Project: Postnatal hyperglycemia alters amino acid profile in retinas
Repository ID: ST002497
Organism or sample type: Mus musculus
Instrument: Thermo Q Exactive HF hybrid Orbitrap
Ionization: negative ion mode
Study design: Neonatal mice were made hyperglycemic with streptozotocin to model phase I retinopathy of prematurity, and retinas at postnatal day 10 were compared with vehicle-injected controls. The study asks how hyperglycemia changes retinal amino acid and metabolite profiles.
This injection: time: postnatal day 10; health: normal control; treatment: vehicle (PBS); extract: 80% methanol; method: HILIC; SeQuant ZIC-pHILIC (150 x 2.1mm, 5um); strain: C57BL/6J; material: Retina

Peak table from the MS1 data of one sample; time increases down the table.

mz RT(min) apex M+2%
305.0362 6.54 1.3e5 -
135.0439 6.54 2.5e4 -
196.8658 6.54 2.5e4 -
432.0689 6.54 2.2e4 -
553.0774 6.54 2.0e4 -
349.0260 6.54 1.9e4 -
111.0395 6.57 1.3e5 -
133.0507 6.57 9.6e4 -
454.1499 6.57 4.4e4 -
266.0470 6.57 4.2e4 -
327.1287 6.57 3.2e4 -
161.0457 6.57 2.1e4 -
532.0988 6.57 1.6e4 -
127.8960 6.59 2.5e4 -
110.9977 6.61 1.5e5 -
448.1026 6.61 3.8e4 -
434.1412 6.61 1.9e4 -
593.0962 6.61 1.7e4 -
112.0157 6.64 1.0e5 -
531.0955 6.64 8.6e4 -
515.1087 6.64 6.8e4 -
301.1400 6.64 3.6e4 -
309.0335 6.64 2.8e4 -
140.0341 6.64 2.7e4 -
118.9170 6.64 2.6e4 -
775.1661 6.64 2.1e4 -
299.0193 6.64 2.0e4 -
753.1835 6.64 1.8e4 -
123.9008 6.66 1.5e5 -
422.0871 6.66 1.3e5 15
244.0588 6.66 7.2e4 -
200.0554 6.66 7.0e4 -
125.8978 6.66 3.8e4 -
304.0782 6.66 2.7e4 -
591.1056 6.66 2.4e4 -
103.0197 6.66 1.9e4 -
140.0705 6.66 1.8e4 -
110.0235 6.70 1.0e5 -
298.1056 6.70 6.7e4 -
157.0508 6.70 6.5e4 -
242.9949 6.70 6.0e4 -
542.1756 6.70 5.0e4 -
494.1210 6.70 3.4e4 -
360.9977 6.70 2.1e4 -
495.1174 6.72 1.4e5 -
131.0350 6.72 1.2e5 -
133.0507 6.72 8.9e4 -
433.0731 6.72 7.8e4 -
152.0341 6.72 3.6e4 -
202.0725 6.72 3.5e4 -
430.1226 6.72 3.0e4 -
184.0616 6.72 2.7e4 -
324.9860 6.72 2.7e4 -
381.0058 6.72 2.6e4 -
104.0242 6.72 1.8e4 -
243.1306 6.75 7.1e4 -
423.0644 6.75 5.8e4 -
322.9880 6.75 3.2e4 -
103.0575 6.75 2.0e4 -
150.0218 6.75 1.6e4 -
189.0030 6.77 8.9e4 -
89.0381 6.77 7.6e4 -
116.9272 6.77 4.6e4 -
348.0681 6.77 4.3e4 -
164.1081 6.77 4.0e4 -
435.0888 6.77 3.7e4 -
481.1938 6.77 3.4e4 -
394.0921 6.77 2.9e4 -
667.1348 6.77 2.4e4 -
645.1523 6.77 2.2e4 -
122.0235 6.77 1.8e4 -
217.0812 6.79 5.5e4 -
417.1641 6.79 2.0e4 -
408.1044 6.82 1.2e5 -
443.1068 6.82 8.3e4 -
147.0439 6.82 6.8e4 -
328.0447 6.82 5.2e4 -
413.1674 6.82 2.9e4 -
537.1209 6.82 1.9e4 -
424.1029 6.82 1.8e4 -
135.0578 6.84 1.4e5 -
380.0973 6.84 4.9e4 -
245.0772 6.87 1.1e5 -
173.0944 6.87 1.0e5 -
322.0916 6.87 9.3e4 -
559.1027 6.87 4.3e4 -
425.0129 6.87 3.7e4 -
94.9629 6.87 2.3e4 -
165.0674 6.87 1.6e4 -
341.0793 6.89 1.4e5 -
350.1089 6.89 6.4e4 -
480.1123 6.89 4.3e4 -
332.1188 6.89 4.1e4 -
340.0828 6.89 3.4e4 -
96.9836 6.89 2.0e4 -
436.0709 6.89 1.9e4 -
378.9686 6.89 1.9e4 -
437.0671 6.91 4.4e4 -
225.9613 6.91 3.6e4 -
120.0442 6.91 2.8e4 -
